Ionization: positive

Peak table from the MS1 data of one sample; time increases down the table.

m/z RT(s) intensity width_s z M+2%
205.953 66 2.4e1 10 - -
291.025 66 1.0e1 5 - -
123.054 66 5.2e0 7 - -
334.971 68 1.1e1 5 - -
721.068 68 7.1e0 4 - -
261.053 68 1.2e1 5 - -
101.025 68 5.1e0 9 - -
276.129 69 2.4e1 6 - -
139.046 70 1.5e1 3 - -
495.015 70 1.4e1 6 - -
276.124 70 3.0e1 6 - -
365.115 70 1.9e1 5 - -
104.067 71 4.1e0 5 - -
514.133 71 8.1e0 6 - -
130.008 71 4.1e0 5 - -
130.095 71 3.7e0 4 - -
117.935 72 5.4e0 4 - -
470.986 72 2.0e0 4 - -
275.994 72 2.4e1 5 - -
158.963 72 2.2e1 3 - -
129.020 72 1.2e1 4 - -
307.020 72 1.1e1 4 - -
185.015 73 1.4e1 4 - -
152.059 73 8.1e0 5 - -
385.017 73 3.0e0 6 - -
322.092 74 1.4e1 4 1 -
128.037 74 4.1e0 4 - -
277.112 74 2.1e1 4 - -
128.954 74 2.0e1 4 - -
224.081 74 4.1e0 3 - -
130.051 75 2.7e1 8 - -
130.969 75 1.4e1 5 - -
259.967 75 1.0e1 6 - -
114.970 75 8.1e0 7 - -
460.218 76 1.4e1 3 - -
396.040 77 2.0e1 5 - -
158.962 78 2.7e1 6 - -
115.043 78 1.9e1 5 - -
112.054 78 1.9e1 5 - -
490.924 78 3.0e0 4 - -
136.066 78 3.0e1 3 - -
365.099 78 1.9e1 4 - -
645.174 78 9.1e0 2 - -
112.965 79 6.1e0 4 - -
114.979 79 1.1e1 3 - -
322.085 80 2.2e1 4 - -
124.043 80 1.6e1 4 - -
107.954 80 5.1e0 4 - -
114.960 81 6.1e0 5 - -
649.947 81 5.1e0 3 - -
148.062 82 2.4e1 4 - -
301.949 82 9.1e0 3 - -
134.052 82 8.1e0 5 - -
407.170 82 3.0e0 4 - -
157.012 83 1.3e1 6 - -
405.997 83 5.1e0 5 - -
374.963 83 3.0e0 4 - -
280.952 83 2.1e0 5 - -
480.920 83 2.0e0 5 - -
396.031 84 1.0e1 5 - -
283.937 84 6.2e0 5 - -
224.092 84 5.1e0 4 - -
341.003 84 4.1e0 4 - -
468.987 84 3.0e0 5 - -
453.958 84 2.0e0 5 - -
114.982 84 5.9e0 6 - -
134.041 85 8.9e0 7 - -
145.952 85 7.1e0 2 - -
102.009 85 3.0e0 5 - -
191.027 85 1.1e1 5 - -
166.056 85 2.0e0 5 - -
136.063 86 3.0e0 5 - -
189.966 86 3.0e0 3 - -
277.033 86 2.3e1 6 - -
118.086 87 3.0e0 5 - -
452.994 89 2.7e1 4 - -
187.026 89 1.5e1 4 - -
120.081 89 5.1e0 5 - -
247.132 89 1.9e1 4 - -
363.552 89 1.1e1 4 - -
171.022 89 7.1e0 4 - -
278.572 89 6.1e0 6 - -
293.580 90 2.1e1 3 - -
349.082 90 1.0e1 4 - -
202.963 90 5.1e0 6 - -
145.044 90 3.0e0 5 - -
147.030 90 3.4e1 5 - -
256.131 90 1.7e1 4 - -
435.990 90 1.4e1 3 - -
193.036 90 1.3e1 2 - -
256.136 91 2.2e1 7 - -
203.055 91 9.1e0 3 - -
229.161 91 3.3e1 4 - -
216.977 92 3.0e0 3 - -
199.959 92 3.0e0 4 - -
130.971 93 2.2e1 5 - -
114.976 93 8.1e0 4 - -
139.960 93 7.1e0 3 - -
186.958 93 7.1e0 5 - -
115.962 93 4.1e0 4 - -
